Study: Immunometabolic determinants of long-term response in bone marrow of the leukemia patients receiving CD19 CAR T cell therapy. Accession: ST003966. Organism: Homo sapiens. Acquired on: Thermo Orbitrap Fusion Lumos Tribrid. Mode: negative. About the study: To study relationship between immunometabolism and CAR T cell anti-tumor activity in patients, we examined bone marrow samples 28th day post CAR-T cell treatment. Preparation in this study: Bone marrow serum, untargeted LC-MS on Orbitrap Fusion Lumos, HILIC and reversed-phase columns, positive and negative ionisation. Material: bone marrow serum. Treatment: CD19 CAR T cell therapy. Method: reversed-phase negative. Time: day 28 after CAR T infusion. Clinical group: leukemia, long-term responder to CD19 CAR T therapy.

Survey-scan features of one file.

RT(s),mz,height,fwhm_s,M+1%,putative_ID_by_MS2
682,173.0455,4.3e6,9,-,C7H9O5-
682,244.9082,3.2e6,14,-,
682,447.3484,3.1e6,9,34,
682,405.0171,2.4e6,90,-,
682,368.9984,1.6e6,128,-,
682,351.0077,1.6e6,71,-,
683,419.0329,1.2e6,67,-,
684,469.0298,1.9e6,99,-,
684,383.0140,1.4e6,96,-,
684,401.0050,1.9e6,147,-,
684,411.3484,1.5e6,6,-,
685,511.4005,2.5e6,4,30,C30H55O6-
685,465.0181,2.1e6,128,-,
685,134.8946,2.9e6,8,-,
685,437.0236,2.1e6,97,-,
685,433.0117,2.0e6,135,-,
685,497.0244,1.7e6,128,-,
685,439.3797,1.6e6,3,-,
686,116.9285,4.4e7,8,-,
686,115.9207,1.7e7,15,-,
686,144.9234,1.4e7,14,-,
686,381.1738,1.3e7,2,26,
686,265.1478,9.5e6,5,13,C12H26O4S [M-H]-
686,473.2827,3.0e6,5,32,
686,519.4055,2.0e6,5,28,
686,245.1030,1.8e6,8,-,
686,281.2484,1.6e6,3,-,
686,431.0152,1.5e6,127,-,
686,118.9268,1.4e6,8,-,
686,473.3639,1.4e6,7,31,
686,449.3641,1.4e6,10,29,
686,463.0220,1.3e6,125,-,
687,100.9336,2.0e7,13,-,
687,132.9234,1.1e7,14,-,
687,539.4319,6.2e6,4,38,C32H59O6-
687,117.9286,5.3e6,8,-,
687,101.9337,2.5e6,12,-,
687,493.3900,2.4e6,8,35,
687,114.9341,2.0e6,8,-,
687,145.9236,1.7e6,13,-,
687,133.9236,1.5e6,11,-,
688,447.0276,1.3e6,83,-,
689,371.0141,1.3e6,100,-,
691,323.0137,1.4e6,132,-,
691,178.9936,2.4e6,32,-,C4HF6O-
691,291.0073,1.5e6,130,-,
691,241.0105,1.4e6,91,-,
691,529.0308,1.4e6,128,-,
691,259.0009,1.3e6,133,-,
695,583.2566,9.9e6,4,39,
695,605.2389,1.4e6,4,39,
698,369.1740,1.9e7,6,21,
698,425.3641,7.6e6,3,28,
698,173.0455,3.2e6,5,-,C7H9O5-
698,447.3473,1.9e6,4,25,
699,457.2268,3.5e6,4,33,
706,593.4792,1.1e7,16,41,C36H65O6-
706,615.4612,1.4e6,21,42,C36H64NaO6-
710,573.4526,3.4e6,21,40,C36H61O5-
713,495.4058,2.4e6,5,31,C30H55O5-
715,423.0080,2.5e6,115,12,
715,455.0144,2.2e6,120,-,
720,389.0049,1.5e6,133,-,
724,595.4948,1.1e7,14,36,C36H67O6-
727,617.4767,1.5e6,14,34,C36H66NaO6-
731,356.9983,1.8e6,111,-,
736,575.4683,2.7e6,32,-,C36H63O5-
736,487.0205,1.9e6,127,-,
750,421.0118,1.6e6,128,-,
752,416.9995,1.4e6,112,-,
754,557.4576,4.7e6,4,39,
755,453.0182,1.6e6,110,-,
755,408.9925,1.4e6,105,-,
757,374.9890,1.7e6,46,-,
758,297.1531,2.9e6,16,21,C16H25O3S-
758,468.9929,1.5e6,52,-,
759,325.1845,2.4e6,17,21,C18H29O3S-
759,483.0086,2.0e6,122,-,
759,439.0023,1.9e6,47,-,
759,406.9959,1.8e6,36,-,
759,519.0268,1.7e6,70,-,
760,440.9988,1.9e6,76,-,
760,451.0024,1.9e6,128,-,
760,449.0060,1.7e6,54,-,
760,513.0186,1.5e6,48,-,
760,495.0085,1.2e6,38,-,
760,547.0215,1.7e6,55,-,
762,512.2689,6.8e6,9,30,
762,473.0049,2.2e6,53,-,
762,515.0149,2.1e6,55,-,
762,565.0119,1.9e6,31,-,
762,418.9962,1.7e6,132,-,
762,534.2511,1.7e6,10,34,
762,386.9894,1.4e6,127,-,
762,551.0335,1.3e6,46,-,
762,478.9963,1.3e6,29,-,
762,485.0246,1.3e6,119,-,
762,505.0113,2.3e6,47,16,
762,537.0176,2.1e6,33,-,
762,533.0056,2.0e6,32,-,
762,500.9994,1.9e6,48,-,
762,569.0239,1.8e6,28,-,
762,597.0188,1.8e6,26,-,
762,481.0123,1.7e6,55,-,
762,601.0304,1.5e6,26,-,
762,579.0279,1.5e6,37,-,
762,434.9903,1.4e6,34,-,
765,471.0086,1.8e6,54,-,
766,398.9368,1.8e6,4,-,
769,557.4577,3.6e6,15,42,
770,503.0153,1.6e6,51,-,
771,585.0191,1.3e6,26,-,
771,555.0082,2.0e6,23,-,
771,629.0248,1.6e6,25,-,
772,395.1897,2.9e6,5,25,
772,523.0020,1.7e6,26,-,
772,563.0158,1.5e6,26,-,
772,535.0217,1.4e6,35,-,
772,488.9994,1.4e6,29,-,
772,456.9932,1.4e6,28,-,
772,531.0094,1.7e6,29,-,
772,466.9966,1.5e6,37,-,
772,661.0307,1.3e6,21,-,
773,499.0030,1.8e6,36,-,
773,490.9957,1.7e6,28,-,
773,583.0024,1.7e6,21,-,
773,550.9962,1.5e6,23,-,
773,651.0269,1.4e6,18,-,
773,595.0231,1.4e6,28,-,
773,308.9980,1.4e6,133,-,
773,463.0024,1.3e6,53,-,
773,458.9897,1.3e6,29,-,
773,516.9935,1.3e6,21,-,
775,615.0090,1.7e6,18,-,
775,647.0155,1.6e6,12,-,
775,112.9856,1.0e7,27,-,
775,297.1532,6.7e6,5,17,C16H25O3S-
775,369.1740,2.5e6,4,-,
775,521.0058,1.8e6,28,-,
775,587.0148,1.8e6,22,-,
775,619.0209,1.7e6,17,-,
775,553.0126,1.6e6,27,-,
775,637.0115,1.5e6,7,-,
775,581.0066,1.5e6,12,-,
775,543.0094,1.4e6,28,-,
775,549.0000,1.4e6,18,-,
775,144.9918,1.4e6,90,-,
775,130.9925,1.3e6,47,-,
776,498.2898,2.3e6,6,34,
777,328.9039,1.4e6,2,-,
778,408.8473,1.6e6,3,-,
778,331.8288,1.3e6,12,-,
778,410.8431,1.3e6,9,-,
779,102.9335,3.8e6,11,-,
779,194.9243,2.5e6,11,-,
779,558.7736,1.8e6,7,45,
779,104.9290,1.7e6,10,-,
779,340.8597,2.0e7,8,-,
779,488.7904,6.9e6,5,-,
779,192.9288,6.2e6,11,-,
779,146.9234,5.6e6,11,3,
779,344.8516,4.8e6,8,-,
779,636.7214,2.0e6,5,-,
780,489.7884,1.5e7,7,-,
780,492.7824,9.8e6,7,46,
780,638.7176,8.9e6,7,-,
780,637.7196,5.7e6,5,-,
780,787.6461,4.6e6,5,-,
780,297.8677,3.4e6,9,-,
780,786.6480,3.3e6,5,-,
780,785.6499,1.6e6,5,-,
781,639.7156,9.3e6,7,-,
781,640.7138,8.3e6,7,61,
781,788.6443,4.5e6,6,-,
781,789.6423,3.8e6,5,71,
781,148.9390,1.9e6,11,-,
781,341.8575,4.0e7,9,-,
781,490.7863,2.2e7,7,-,
781,339.8560,2.6e6,7,-,
781,564.7164,2.5e6,7,-,
781,345.8504,2.3e6,9,-,
781,714.6438,2.1e6,6,73,
781,713.6457,1.7e6,6,-,
781,338.8586,1.6e6,12,-,
782,491.7843,1.8e7,7,-,
782,343.8531,1.5e7,9,-,
782,298.8655,6.0e6,8,-,
782,565.7143,3.5e6,6,-,
782,566.7123,3.2e6,6,52,
782,342.8553,5.3e7,8,-,
782,147.9212,9.1e6,9,2,
782,193.9267,8.3e6,9,4,
782,149.9369,7.9e6,9,2,
782,103.9314,1.5e6,9,-,
784,307.9074,1.8e6,6,-,
785,346.8321,1.5e6,10,-,
786,392.8378,4.4e6,12,-,
786,323.8848,3.7e6,5,-,
786,472.8135,2.6e6,4,34,
786,471.8157,2.1e6,5,-,
786,332.8267,1.8e6,12,-,
786,393.8357,1.6e6,14,-,
787,391.8398,2.8e6,14,-,
787,322.8869,1.9e6,6,-,
787,174.9561,6.0e6,16,4,
788,792.1842,1.3e6,9,63,
788,791.1854,1.3e6,9,-,
789,689.2612,3.5e6,9,54,
789,688.2621,3.3e6,8,-,
789,852.5757,1.7e6,15,-,PC 38:5; C46H82NO8P [M+HCOO]-
789,643.2551,1.6e6,9,34,
791,1035.6638,2.5e6,8,56,
792,540.3310,9.5e7,11,28,
792,480.3097,2.9e7,10,26,C23H47NO7P-
792,802.5606,1.1e7,15,49,C42H80NO8P [M+HCOO]-
792,826.5607,6.6e6,15,53,
792,854.5908,2.0e6,15,47,PC 38:4; C46H84NO8P [M+HCOO]-
792,828.5749,4.8e6,15,47,
792,568.3616,3.0e6,14,31,
792,830.5905,3.0e6,16,47,PC 36:2; C44H84NO8P [M+HCOO]-
792,608.3190,2.1e6,12,32,
792,747.5664,1.4e6,13,44,
794,231.9317,3.9e6,22,-,
798,230.9559,2.1e6,12,-,
802,566.3463,1.2e7,12,30,LPC 18:1; C26H52NO7P [M+HCOO]-
802,154.9742,3.3e6,19,-,
802,506.3252,3.1e6,12,29,
805,180.9735,5.0e6,21,4,
807,206.9726,2.1e6,21,-,
808,190.9285,5.9e6,18,-,
808,132.8679,2.7e6,15,-,
808,134.8653,2.4e6,14,-,
808,102.9488,1.7e6,17,-,
808,146.9386,4.7e6,18,3,
809,336.8589,2.2e6,13,-,
809,239.9030,1.7e6,18,-,
810,235.9261,1.3e7,25,5,
810,307.8561,3.0e6,14,5,
810,145.9308,2.7e6,17,-,
814,225.8974,2.9e6,12,-,
814,352.8537,1.6e6,20,8,
815,215.8684,1.9e6,11,-,
817,129.9364,2.7e6,11,-,
817,173.9262,2.0e6,12,-,
820,119.9074,1.4e6,14,-,
823,117.9284,7.7e6,7,8,
828,197.8080,1.7e7,2,2,
828,195.8111,1.4e7,2,2,
828,205.8398,3.9e6,3,-,
828,207.8367,3.8e6,3,-,
828,297.7335,1.8e6,3,13,
828,201.8021,1.6e6,2,-,
828,295.7366,1.4e6,3,12,
828,241.7936,1.4e6,3,-,
828,209.8338,1.3e6,3,-,
828,118.9267,2.8e6,11,-,
828,341.7190,1.4e6,5,25,
829,116.9321,1.3e6,6,8,
830,216.8537,1.6e7,6,-,
830,316.7790,4.3e6,5,30,
830,134.8947,3.9e6,10,-,
830,217.8539,3.7e6,5,4,
830,132.9235,2.7e6,20,-,
830,256.8464,1.8e6,9,-,
830,387.7013,1.4e6,5,40,
830,199.8510,1.4e6,15,-,
831,117.9283,1.4e7,9,8,
831,115.9210,5.6e6,21,-,
831,114.9343,5.5e6,12,-,
831,100.9336,4.6e6,20,-,
831,261.8509,4.2e6,18,14,
831,144.9235,3.9e6,21,-,
831,287.7759,1.8e6,6,23,
831,214.8594,1.6e6,6,-,
831,200.8589,1.6e6,6,-,
831,116.9285,1.2e8,13,0,
836,129.9364,1.6e6,24,-,
840,145.9309,2.7e6,6,4,
840,352.8537,1.6e6,27,9,
842,145.9309,2.4e6,19,-,
842,225.8974,1.5e6,49,3,
844,207.9312,2.3e6,50,-,
844,180.9735,1.3e6,61,-,
844,239.9031,1.3e6,61,-,
875,145.9309,1.4e6,21,-,
885,116.9285,4.0e6,11,-,
890,198.9364,9.0e6,58,-,
890,172.9372,1.7e6,60,-,
893,170.9416,1.7e6,57,-,
